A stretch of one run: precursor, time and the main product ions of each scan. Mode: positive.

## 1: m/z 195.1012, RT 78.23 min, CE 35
163.0028 100
167.0784 6

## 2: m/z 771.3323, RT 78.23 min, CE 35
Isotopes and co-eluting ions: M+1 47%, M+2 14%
398.8463 100
399.6573 10
458.0970 6
492.9990 5
529.3868 5
561.2941 5
615.9830 5
631.6957 8
640.5075 7
656.7086 5
696.7737 5
713.4073 10
728.4431 15
741.3366 9
744.3832 9
754.5650 48
755.5818 11

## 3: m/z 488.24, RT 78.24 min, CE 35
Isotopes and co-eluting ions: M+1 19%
148.9557 5
190.1349 5
288.2201 5
291.2729 7
307.1623 9
358.3441 5
361.3453 7
373.0248 9
374.3239 6
379.7480 9
403.1815 5
415.1712 6
428.2788 5
439.1566 5
457.3610 6
469.1843 14
470.1151 100
471.0934 17

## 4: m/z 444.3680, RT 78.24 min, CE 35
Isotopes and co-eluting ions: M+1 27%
134.9957 11
145.0537 37
156.9310 9
247.2604 67
254.9218 21
265.1764 67
269.0676 37
282.9141 35
297.2356 19
310.7578 9
325.3881 13
367.3091 84
377.4163 10
381.1804 9
385.2255 100
401.4439 8
413.3971 9
427.2917 11

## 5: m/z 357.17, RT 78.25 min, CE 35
193.0463 100
338.2848 5
339.2808 24

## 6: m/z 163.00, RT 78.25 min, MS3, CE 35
103.0098 20
106.9585 45
116.9595 7
121.0353 9
130.9302 18
135.0448 100
145.0499 6
147.9481 7

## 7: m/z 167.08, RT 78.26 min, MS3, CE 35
106.9768 100
121.1484 5
123.9644 13
139.0424 9

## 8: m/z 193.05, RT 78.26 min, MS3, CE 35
94.9986 38
132.8705 100
151.3029 30
161.0717 67
165.4898 47

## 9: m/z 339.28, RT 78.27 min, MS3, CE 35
116.5719 5
144.9706 5
181.0318 14
183.1768 6
185.2236 6
189.4457 6
191.1105 6
199.0985 5
212.9183 15
262.4302 5
289.4845 9
297.2715 7
321.2603 100

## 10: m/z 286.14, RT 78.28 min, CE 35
201.0181 100

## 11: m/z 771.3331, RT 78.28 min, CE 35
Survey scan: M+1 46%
398.2952 100
399.1665 28
402.0757 8
498.4615 8
501.1078 8
568.0340 6
569.4483 9
597.3148 15
641.0917 17
642.6927 7
675.3287 10
681.7608 5
714.5035 5
715.8511 15
730.2526 7
737.6577 7
754.5001 41
755.7014 23

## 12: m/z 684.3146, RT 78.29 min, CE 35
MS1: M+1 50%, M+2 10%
310.2446 7
369.3618 6
397.2016 100
398.2033 8
399.4183 4
666.3494 6

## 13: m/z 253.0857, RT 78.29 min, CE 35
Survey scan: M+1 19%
126.8315 9
129.1026 9
139.0613 7
151.0021 100
152.0438 5
167.0658 5
169.0330 12
179.2191 8
180.9875 7
197.2196 19
207.0203 9
209.8661 6
211.0360 13
212.0119 8
217.1994 13
225.2225 43
235.2782 61
238.1281 20

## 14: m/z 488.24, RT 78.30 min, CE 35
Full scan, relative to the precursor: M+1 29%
375.2479 8
397.3034 6
417.2406 4
421.3246 6
439.0858 6
452.9073 12
455.3582 5
457.6591 6
460.4572 14
470.1479 100
473.3276 5
476.1129 8
478.9236 5

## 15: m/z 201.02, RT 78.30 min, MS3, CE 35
115.0483 17
142.9794 69
159.0054 23
171.0194 100
173.0299 77

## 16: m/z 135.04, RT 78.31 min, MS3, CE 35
122.4336 100

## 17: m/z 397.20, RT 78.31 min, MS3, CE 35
136.3144 38
203.2730 66
213.1496 35
217.0396 74
312.7151 40
349.2994 100

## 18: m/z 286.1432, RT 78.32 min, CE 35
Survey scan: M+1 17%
200.9839 100

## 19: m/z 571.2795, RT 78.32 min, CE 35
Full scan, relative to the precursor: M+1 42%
286.2324 100

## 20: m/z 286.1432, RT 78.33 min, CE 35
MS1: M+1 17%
201.0146 100
201.9543 68

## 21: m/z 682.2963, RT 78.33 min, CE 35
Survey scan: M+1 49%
397.2765 100

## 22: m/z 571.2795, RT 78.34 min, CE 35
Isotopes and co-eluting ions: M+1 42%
201.0789 5
286.1835 100
287.2687 36
288.1961 29
460.2557 6
488.0697 11
554.3393 5
555.3348 11
564.8571 4

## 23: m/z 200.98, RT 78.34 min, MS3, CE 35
114.9681 18
142.9236 52
158.9601 12
171.0393 100
173.0628 46

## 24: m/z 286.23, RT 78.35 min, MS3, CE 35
201.0218 100

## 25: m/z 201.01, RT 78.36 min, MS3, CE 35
114.9534 21
142.9483 68
159.0062 15
171.0263 100
172.9701 48

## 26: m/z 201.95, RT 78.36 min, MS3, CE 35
115.8484 13
143.0338 10
143.9556 37
160.0333 15
171.8938 100
174.0639 53

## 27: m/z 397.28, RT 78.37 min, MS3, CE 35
200.6253 7
216.1042 100
217.1643 31
349.1513 16
351.0716 4
379.2003 8
382.5030 15
385.3981 4

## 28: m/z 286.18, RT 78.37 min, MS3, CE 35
201.1398 100
201.9211 4

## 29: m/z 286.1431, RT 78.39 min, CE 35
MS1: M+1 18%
201.0830 100

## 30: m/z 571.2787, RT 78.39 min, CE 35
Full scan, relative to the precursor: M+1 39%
201.0101 6
286.2278 100

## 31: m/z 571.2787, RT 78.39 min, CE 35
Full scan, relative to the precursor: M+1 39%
286.2479 100

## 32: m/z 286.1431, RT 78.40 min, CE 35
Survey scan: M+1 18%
200.9971 100
202.0113 49

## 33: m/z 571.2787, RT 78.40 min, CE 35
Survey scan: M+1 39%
201.1495 8
202.1256 5
286.1894 100
287.1730 57
288.2886 43
394.2052 4
488.3478 11
554.7734 4
555.4137 9

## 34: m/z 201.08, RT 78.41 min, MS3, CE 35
114.9192 11
143.0251 52
159.0437 18
170.9282 100
173.0139 59

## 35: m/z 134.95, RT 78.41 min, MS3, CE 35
76.6701 100
88.1293 91

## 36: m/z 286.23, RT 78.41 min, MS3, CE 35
201.0255 100

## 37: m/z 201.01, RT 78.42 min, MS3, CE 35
123.8168 8
142.9039 55
158.9960 16
171.0788 100
173.0796 22

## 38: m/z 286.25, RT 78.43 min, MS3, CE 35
201.0363 100

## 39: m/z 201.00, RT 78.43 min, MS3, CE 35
114.9723 16
142.9419 53
158.9460 14
170.9828 100
173.0224 53

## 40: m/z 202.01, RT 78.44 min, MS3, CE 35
115.9218 13
142.9919 15
144.0767 52
160.0534 19
171.0028 8
172.0165 100
172.9326 5
174.1051 44

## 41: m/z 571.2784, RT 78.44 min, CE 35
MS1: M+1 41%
201.0273 7
286.1645 100

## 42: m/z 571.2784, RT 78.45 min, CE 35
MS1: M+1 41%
201.0364 8
286.1884 100
287.1482 13

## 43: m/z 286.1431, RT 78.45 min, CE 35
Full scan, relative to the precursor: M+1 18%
201.0615 100
202.0233 50

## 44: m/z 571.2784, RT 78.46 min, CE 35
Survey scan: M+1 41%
201.0811 14
201.7736 6
286.1088 89
287.2127 100
288.2762 60
308.3375 8
368.0813 5
446.2771 9
483.3444 4
488.2718 12
529.5291 7
531.7195 6
537.5070 7
555.3022 7
556.2016 6

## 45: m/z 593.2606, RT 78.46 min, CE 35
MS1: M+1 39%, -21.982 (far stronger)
308.1634 100

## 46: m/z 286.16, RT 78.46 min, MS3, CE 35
201.0251 100

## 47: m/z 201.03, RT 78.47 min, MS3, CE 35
115.0730 10
133.5352 9
142.8792 98
159.0691 12
171.1412 100
172.9639 17

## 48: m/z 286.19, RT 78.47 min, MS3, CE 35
200.9944 100

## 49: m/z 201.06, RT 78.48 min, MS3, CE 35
114.9471 15
142.9618 72
159.0060 20
171.0378 100
172.9970 52

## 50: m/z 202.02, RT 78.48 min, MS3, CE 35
115.9654 17
143.0220 16
143.9727 64
159.3309 4
160.0567 7
171.1815 8
172.0208 100
173.9184 68

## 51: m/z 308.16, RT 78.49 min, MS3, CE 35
103.1700 100

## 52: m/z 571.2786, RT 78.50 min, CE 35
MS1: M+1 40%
201.1184 6
286.1799 100
287.1964 4

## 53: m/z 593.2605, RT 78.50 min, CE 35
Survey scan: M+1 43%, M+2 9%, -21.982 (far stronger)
308.2123 100

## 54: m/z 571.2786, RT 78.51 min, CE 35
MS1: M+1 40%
200.9303 15
202.1529 8
286.1834 84
287.1615 100
288.2142 43
488.2867 14
554.9113 5
555.6664 7
556.6370 4

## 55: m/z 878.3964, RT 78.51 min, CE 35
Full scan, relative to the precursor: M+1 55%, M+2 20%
286.0981 19
296.2226 35
312.2332 20
320.2040 86
393.1063 32
468.5404 25
547.1523 21
551.2245 20
592.0893 25
592.7657 22
658.3616 43
761.4901 34
770.8787 71
824.0635 52
827.8415 93
846.7281 30
860.4130 100
861.4503 39

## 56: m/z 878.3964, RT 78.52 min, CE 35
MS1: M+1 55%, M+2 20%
548.4143 7
556.5540 6
594.2473 96
633.7145 9
647.9661 15
664.1450 16
705.4046 23
718.7358 11
738.4804 7
742.0865 6
763.2623 22
764.7761 26
788.5379 13
797.5618 20
833.0513 6
842.6938 10
848.7259 40
861.3636 100

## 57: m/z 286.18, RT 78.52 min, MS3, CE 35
200.9880 100

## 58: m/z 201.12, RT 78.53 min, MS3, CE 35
114.8444 45
143.1252 100
171.1806 78

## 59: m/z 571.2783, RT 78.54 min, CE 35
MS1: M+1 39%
200.9727 15
286.1476 90
287.1758 100
288.1789 58
317.2910 5
449.8395 7

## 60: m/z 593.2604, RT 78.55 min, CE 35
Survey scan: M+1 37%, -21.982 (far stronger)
308.2303 100

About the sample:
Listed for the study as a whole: food metagenome, blank sample
Acquired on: LTQ-FT (Thermo Fisher Scientific)
This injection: food: Pork sausage Vienna; organism: food metagenome
Study: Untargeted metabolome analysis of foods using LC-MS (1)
